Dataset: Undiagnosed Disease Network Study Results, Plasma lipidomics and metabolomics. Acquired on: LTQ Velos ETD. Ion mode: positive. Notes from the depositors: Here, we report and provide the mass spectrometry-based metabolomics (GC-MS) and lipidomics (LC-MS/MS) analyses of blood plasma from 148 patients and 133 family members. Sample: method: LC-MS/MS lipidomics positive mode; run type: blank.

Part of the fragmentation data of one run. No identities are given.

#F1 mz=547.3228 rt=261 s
Peak m/z | height %
:--- | :---
417.3347 | 38
459.4063 | 23
473.3817 | 18
487.3186 | 31
489.3164 | 26
503.2413 | 16
512.2684 | 30
528.8257 | 37
529.5380 | 100
530.3459 | 78

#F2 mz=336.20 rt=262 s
Peak m/z | height %
:--- | :---
97.0647 | 47
99.0439 | 32
115.0754 | 47
123.0801 | 61
131.0702 | 62
132.0934 | 30
164.1084 | 52
222.1481 | 42
318.2076 | 100
318.2431 | 55

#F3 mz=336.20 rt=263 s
Peak m/z | height %
:--- | :---
123.0571 | 12
131.0980 | 10
209.1142 | 7
276.1703 | 13
278.2328 | 11
290.2806 | 10
300.3356 | 11
301.1609 | 10
318.2184 | 100
319.1103 | 31

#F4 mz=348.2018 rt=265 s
Peak m/z | height %
:--- | :---
99.0826 | 6
113.0456 | 12
115.1119 | 5
157.1125 | 6
169.1630 | 11
288.2620 | 5
312.1612 | 7
313.1517 | 27
330.2553 | 44
331.1851 | 100

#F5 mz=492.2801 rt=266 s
Peak m/z | height %
:--- | :---
111.1327 | 19
113.1225 | 20
123.0545 | 27
157.1283 | 26
362.2437 | 49
432.2694 | 33
457.1127 | 71
473.3424 | 25
474.3416 | 100
475.2803 | 94

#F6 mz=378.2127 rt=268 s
Peak m/z | height %
:--- | :---
97.0964 | 35
99.0364 | 55
113.1421 | 32
115.0800 | 48
141.1053 | 34
157.1289 | 50
248.2407 | 31
343.2570 | 42
360.2060 | 100
361.2579 | 93

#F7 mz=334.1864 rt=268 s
Peak m/z | height %
:--- | :---
99.1187 | 16
101.0378 | 16
111.1105 | 14
113.0503 | 15
149.0611 | 16
157.0527 | 19
167.1284 | 16
171.0842 | 18
316.1816 | 35
317.1703 | 100

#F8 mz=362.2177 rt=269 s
Peak m/z | height %
:--- | :---
99.0467 | 18
111.1367 | 7
113.1158 | 15
115.1183 | 8
123.1214 | 9
157.1769 | 12
215.1996 | 7
327.2062 | 10
344.3360 | 29
345.1660 | 100

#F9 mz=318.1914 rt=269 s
Peak m/z | height %
:--- | :---
97.0646 | 43
99.0440 | 100
101.0597 | 13
111.0442 | 6
113.0599 | 10
115.0754 | 35
123.0804 | 7
157.0860 | 41
169.0864 | 7
318.1892 | 9

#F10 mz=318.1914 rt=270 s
Peak m/z | height %
:--- | :---
97.0771 | 11
99.0653 | 17
101.1096 | 5
113.0911 | 6
115.0737 | 7
157.0727 | 33
169.1226 | 8
243.1016 | 8
283.1571 | 10
301.0730 | 100

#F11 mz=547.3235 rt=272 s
Peak m/z | height %
:--- | :---
417.2607 | 34
459.4046 | 13
470.3542 | 11
473.3919 | 10
487.2159 | 28
489.3157 | 15
503.3446 | 13
512.4082 | 28
529.3235 | 100
530.3078 | 63

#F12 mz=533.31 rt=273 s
Peak m/z | height %
:--- | :---
403.2175 | 35
459.3014 | 18
473.3049 | 36
475.3359 | 22
498.3277 | 28
514.7097 | 20
515.3398 | 82
516.2824 | 73
521.9742 | 17
524.7841 | 100

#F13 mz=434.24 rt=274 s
Peak m/z | height %
:--- | :---
99.0339 | 15
113.0318 | 14
123.0603 | 10
157.0558 | 16
304.2248 | 9
374.0536 | 9
399.1757 | 35
415.3180 | 13
416.3948 | 35
417.3171 | 100

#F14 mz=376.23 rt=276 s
Peak m/z | height %
:--- | :---
97.0462 | 14
99.0112 | 35
111.0780 | 8
113.0141 | 10
157.0475 | 58
169.1021 | 8
299.1242 | 9
341.1916 | 42
358.2578 | 22
359.1400 | 100

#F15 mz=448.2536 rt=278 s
Peak m/z | height %
:--- | :---
97.0938 | 11
99.0595 | 16
113.0290 | 13
123.1394 | 14
157.1647 | 12
169.1001 | 26
318.2822 | 29
413.3150 | 29
430.3419 | 29
431.2460 | 100

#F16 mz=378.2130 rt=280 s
Peak m/z | height %
:--- | :---
96.9571 | 48
99.1002 | 64
113.0895 | 40
115.0662 | 48
141.0645 | 28
157.1435 | 40
248.1043 | 25
318.0680 | 22
360.3135 | 69
361.1756 | 100

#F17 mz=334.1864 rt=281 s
Peak m/z | height %
:--- | :---
97.1073 | 18
99.0795 | 20
101.0850 | 37
109.1239 | 21
115.1309 | 23
171.1738 | 22
299.2313 | 22
316.2868 | 33
317.1478 | 100
334.1914 | 58

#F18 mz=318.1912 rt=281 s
Peak m/z | height %
:--- | :---
97.0891 | 12
99.0489 | 18
101.0650 | 6
109.0980 | 6
115.1562 | 7
157.0546 | 34
169.0906 | 10
283.0546 | 9
300.3547 | 11
301.1556 | 100

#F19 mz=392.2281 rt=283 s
Peak m/z | height %
:--- | :---
97.1356 | 17
99.0676 | 23
113.0931 | 28
149.0782 | 12
157.1069 | 32
332.2575 | 12
357.2228 | 43
373.3512 | 14
374.3379 | 82
375.2123 | 100

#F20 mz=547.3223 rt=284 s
Peak m/z | height %
:--- | :---
417.2357 | 32
459.3769 | 17
487.3158 | 22
489.3860 | 15
503.3073 | 16
511.3510 | 11
512.3859 | 24
529.4222 | 100
530.3815 | 63
538.5129 | 16

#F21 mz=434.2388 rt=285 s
Peak m/z | height %
:--- | :---
97.0541 | 10
99.0329 | 18
113.0089 | 11
123.0522 | 16
157.0980 | 16
169.0583 | 10
399.2720 | 32
415.2507 | 13
416.3709 | 41
417.2348 | 100

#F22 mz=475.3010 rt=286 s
Peak m/z | height %
:--- | :---
113.0307 | 5
123.0968 | 8
157.1315 | 6
346.3379 | 8
399.1811 | 8
416.3431 | 5
441.3474 | 15
457.3894 | 5
458.4050 | 17
459.3022 | 100

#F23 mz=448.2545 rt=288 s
Peak m/z | height %
:--- | :---
99.0453 | 13
113.0753 | 12
115.0261 | 16
123.1192 | 14
157.0292 | 13
169.0656 | 27
318.2607 | 31
413.2475 | 33
430.4408 | 35
431.2167 | 100

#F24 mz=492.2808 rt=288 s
Peak m/z | height %
:--- | :---
111.0803 | 17
113.0305 | 22
123.0679 | 23
157.0810 | 31
362.3445 | 48
432.2790 | 41
457.2664 | 49
473.3794 | 33
474.3657 | 71
475.2595 | 100

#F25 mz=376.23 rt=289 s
Peak m/z | height %
:--- | :---
97.0984 | 10
99.0443 | 33
113.0480 | 9
115.0316 | 7
123.1327 | 7
157.0403 | 45
169.1321 | 7
341.1570 | 33
358.2667 | 18
359.2169 | 100

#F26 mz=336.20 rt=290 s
Peak m/z | height %
:--- | :---
97.0484 | 10
115.1544 | 11
123.1377 | 13
248.2330 | 12
276.2855 | 15
290.2598 | 16
300.2126 | 13
318.2198 | 100
319.2010 | 52
336.2026 | 81

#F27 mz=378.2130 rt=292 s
Peak m/z | height %
:--- | :---
97.0593 | 56
99.1225 | 77
101.0106 | 38
113.0019 | 43
115.1555 | 49
157.0050 | 73
248.1880 | 45
343.0879 | 43
360.2726 | 100
361.2690 | 86

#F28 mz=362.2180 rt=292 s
Peak m/z | height %
:--- | :---
97.0664 | 11
99.0225 | 17
101.0945 | 10
113.0107 | 13
115.0232 | 9
157.0668 | 19
326.9538 | 16
344.3774 | 28
345.1449 | 100
362.2158 | 36

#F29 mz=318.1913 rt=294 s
Peak m/z | height %
:--- | :---
97.0533 | 15
99.0274 | 18
101.0083 | 7
113.1385 | 7
157.0016 | 36
169.0705 | 8
243.1815 | 7
283.1005 | 10
300.3168 | 10
301.1393 | 100

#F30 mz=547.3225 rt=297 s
Peak m/z | height %
:--- | :---
417.2762 | 31
459.3240 | 15
487.2535 | 25
489.2561 | 21
503.4246 | 12
511.3127 | 12
512.2938 | 25
529.3345 | 100
530.3495 | 59
538.3461 | 11

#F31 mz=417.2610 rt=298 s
Peak m/z | height %
:--- | :---
97.0894 | 4
99.0462 | 10
113.0621 | 7
123.0825 | 5
157.1266 | 10
341.1245 | 14
358.1741 | 6
383.1197 | 23
400.4114 | 25
401.2382 | 100

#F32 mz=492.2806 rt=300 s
Peak m/z | height %
:--- | :---
113.0781 | 20
122.9337 | 27
157.1300 | 26
362.2125 | 56
432.3119 | 39
456.5448 | 19
457.2833 | 42
473.3572 | 20
474.4343 | 100
475.2741 | 79

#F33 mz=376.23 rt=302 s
Peak m/z | height %
:--- | :---
97.0777 | 11
99.0144 | 39
113.0346 | 7
115.0647 | 7
123.0742 | 7
157.0736 | 50
169.0192 | 7
341.1727 | 35
358.2998 | 19
359.1750 | 100

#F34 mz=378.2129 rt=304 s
Peak m/z | height %
:--- | :---
97.1356 | 55
98.9748 | 81
113.0561 | 46
115.0505 | 47
123.0366 | 36
141.0947 | 46
157.0419 | 71
248.1261 | 57
360.2216 | 93
361.1087 | 100

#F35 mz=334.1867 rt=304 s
Peak m/z | height %
:--- | :---
97.1305 | 34
99.1051 | 21
101.1034 | 30
113.1510 | 20
115.1452 | 17
149.1664 | 22
169.1133 | 27
171.0790 | 34
316.1847 | 60
317.1685 | 100

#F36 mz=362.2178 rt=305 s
Peak m/z | height %
:--- | :---
97.0689 | 17
99.0887 | 16
101.0615 | 16
113.0127 | 12
115.0110 | 9
140.9590 | 8
157.0294 | 11
327.2054 | 12
344.3179 | 29
345.1825 | 100

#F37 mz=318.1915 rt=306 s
Peak m/z | height %
:--- | :---
97.1157 | 14
99.0801 | 19
101.0814 | 7
113.0788 | 7
157.0424 | 38
169.1606 | 9
243.1003 | 9
283.1532 | 10
300.3509 | 11
301.1604 | 100

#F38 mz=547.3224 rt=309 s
Peak m/z | height %
:--- | :---
417.2489 | 29
459.3237 | 16
487.1707 | 31
489.2780 | 18
511.3940 | 15
512.3799 | 17
528.4854 | 14
529.4159 | 100
530.3243 | 63
538.5190 | 21

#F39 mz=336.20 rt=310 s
Peak m/z | height %
:--- | :---
115.1061 | 9
123.0764 | 14
222.1896 | 8
276.1818 | 12
278.2393 | 20
294.3490 | 9
300.3093 | 14
301.2108 | 11
318.2154 | 100
319.1303 | 47

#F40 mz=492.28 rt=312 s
Peak m/z | height %
:--- | :---
123.0967 | 23
157.0948 | 24
248.0641 | 14
362.2848 | 56
415.2378 | 20
432.3448 | 30
457.2945 | 39
473.3890 | 26
474.4400 | 100
475.2746 | 87

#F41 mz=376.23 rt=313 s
Peak m/z | height %
:--- | :---
97.1290 | 13
99.0186 | 40
113.1437 | 9
141.1087 | 8
157.0288 | 55
169.0260 | 10
299.1228 | 8
341.1510 | 40
358.3337 | 26
359.1726 | 100

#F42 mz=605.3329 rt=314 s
Peak m/z | height %
:--- | :---
345.1256 | 14
405.1512 | 16
417.2380 | 18
475.3571 | 48
517.3896 | 14
545.2829 | 31
547.4625 | 18
570.2948 | 24
587.2433 | 100
588.4170 | 42

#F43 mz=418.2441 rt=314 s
Peak m/z | height %
:--- | :---
97.0646 | 47
99.0443 | 55
109.0638 | 38
109.1011 | 49
113.0603 | 55
123.0803 | 100
137.0966 | 43
359.1740 | 45
401.2748 | 57
401.3005 | 64

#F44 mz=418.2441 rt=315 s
Peak m/z | height %
:--- | :---
275.2116 | 10
331.2703 | 12
359.1015 | 19
361.2547 | 11
363.1361 | 12
373.3561 | 11
383.3569 | 24
384.2588 | 12
401.2808 | 100
402.1942 | 41

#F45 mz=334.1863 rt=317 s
Peak m/z | height %
:--- | :---
97.1352 | 29
99.0622 | 20
101.0906 | 20
113.0598 | 24
115.0519 | 20
169.1664 | 30
171.1481 | 27
316.2301 | 68
317.1895 | 100
334.1905 | 73

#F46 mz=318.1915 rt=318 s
Peak m/z | height %
:--- | :---
97.0739 | 13
99.0666 | 18
101.0523 | 6
115.0652 | 7
157.0436 | 35
169.0747 | 11
242.9720 | 10
283.1400 | 8
300.3542 | 12
301.1367 | 100

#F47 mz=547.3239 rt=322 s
Peak m/z | height %
:--- | :---
417.1951 | 18
459.2211 | 21
487.1983 | 22
489.2817 | 20
503.2721 | 14
511.4155 | 10
512.3067 | 18
528.5685 | 15
529.4035 | 100
530.3233 | 73

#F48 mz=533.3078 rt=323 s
Peak m/z | height %
:--- | :---
343.2284 | 11
403.2469 | 24
445.2271 | 22
473.2100 | 37
475.2280 | 17
487.4687 | 12
498.2644 | 29
515.3251 | 87
516.2605 | 64
524.8743 | 100

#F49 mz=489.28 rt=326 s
Peak m/z | height %
:--- | :---
359.1772 | 16
401.1858 | 17
429.1755 | 26
431.3290 | 19
443.4121 | 16
445.2636 | 17
470.6694 | 17
471.3616 | 93
472.2369 | 80
480.8216 | 100

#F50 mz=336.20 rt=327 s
Peak m/z | height %
:--- | :---
101.1375 | 10
115.1108 | 8
137.1688 | 8
248.1703 | 9
276.2976 | 9
278.1689 | 8
300.3194 | 11
301.1384 | 9
318.2566 | 100
319.2046 | 55

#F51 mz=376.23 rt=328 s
Peak m/z | height %
:--- | :---
97.0995 | 9
99.0356 | 36
113.0094 | 10
157.0833 | 52
169.1216 | 8
299.0934 | 7
341.1786 | 34
357.3509 | 7
358.3262 | 32
359.1704 | 100

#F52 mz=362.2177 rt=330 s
Peak m/z | height %
:--- | :---
99.0538 | 15
101.1001 | 8
111.0861 | 9
113.0320 | 14
115.1291 | 7
123.0596 | 9
157.1167 | 10
327.2594 | 10
344.3817 | 29
345.1796 | 100

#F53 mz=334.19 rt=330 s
Peak m/z | height %
:--- | :---
99.0624 | 15
113.0738 | 17
115.1196 | 17
149.0657 | 17
157.1386 | 23
167.2103 | 16
169.1334 | 25
171.2023 | 29
316.1984 | 46
317.1545 | 100

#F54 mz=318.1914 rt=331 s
Peak m/z | height %
:--- | :---
97.1093 | 11
99.0728 | 20
101.1266 | 8
109.1137 | 7
115.0718 | 6
157.0776 | 36
169.1393 | 10
243.0928 | 6
283.1282 | 11
301.1664 | 100

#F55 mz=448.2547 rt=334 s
Peak m/z | height %
:--- | :---
97.0538 | 16
99.0284 | 12
123.0508 | 12
157.0422 | 12
169.1112 | 22
318.1846 | 33
413.1600 | 34
429.3204 | 14
430.2734 | 35
431.1880 | 100

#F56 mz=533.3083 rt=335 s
Peak m/z | height %
:--- | :---
403.3072 | 29
457.3334 | 13
473.3268 | 34
475.3113 | 14
487.4581 | 16
497.3864 | 15
498.3409 | 19
515.3069 | 100
516.2542 | 63
524.7660 | 98

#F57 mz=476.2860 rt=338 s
Peak m/z | height %
:--- | :---
113.1441 | 5
123.0763 | 7
157.0470 | 6
346.3036 | 8
399.2915 | 7
419.3868 | 6
420.2801 | 12
441.2563 | 19
457.3737 | 10
459.3056 | 100

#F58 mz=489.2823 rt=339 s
Peak m/z | height %
:--- | :---
359.2071 | 13
401.3024 | 16
429.0049 | 12
431.2928 | 18
453.2195 | 18
454.2739 | 11
470.4974 | 12
471.3190 | 98
472.2342 | 63
480.7977 | 100

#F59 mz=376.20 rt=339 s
Peak m/z | height %
:--- | :---
97.0712 | 14
99.0346 | 38
113.0152 | 12
123.1040 | 8
157.0341 | 55
299.1324 | 11
341.1708 | 39
357.3147 | 9
358.3888 | 31
359.2057 | 100

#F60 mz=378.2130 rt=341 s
Peak m/z | height %
:--- | :---
97.1154 | 57
99.0281 | 64
111.1441 | 44
113.1342 | 50
115.1493 | 71
123.1348 | 34
157.1124 | 58
248.2279 | 49
360.2897 | 100
361.1764 | 92
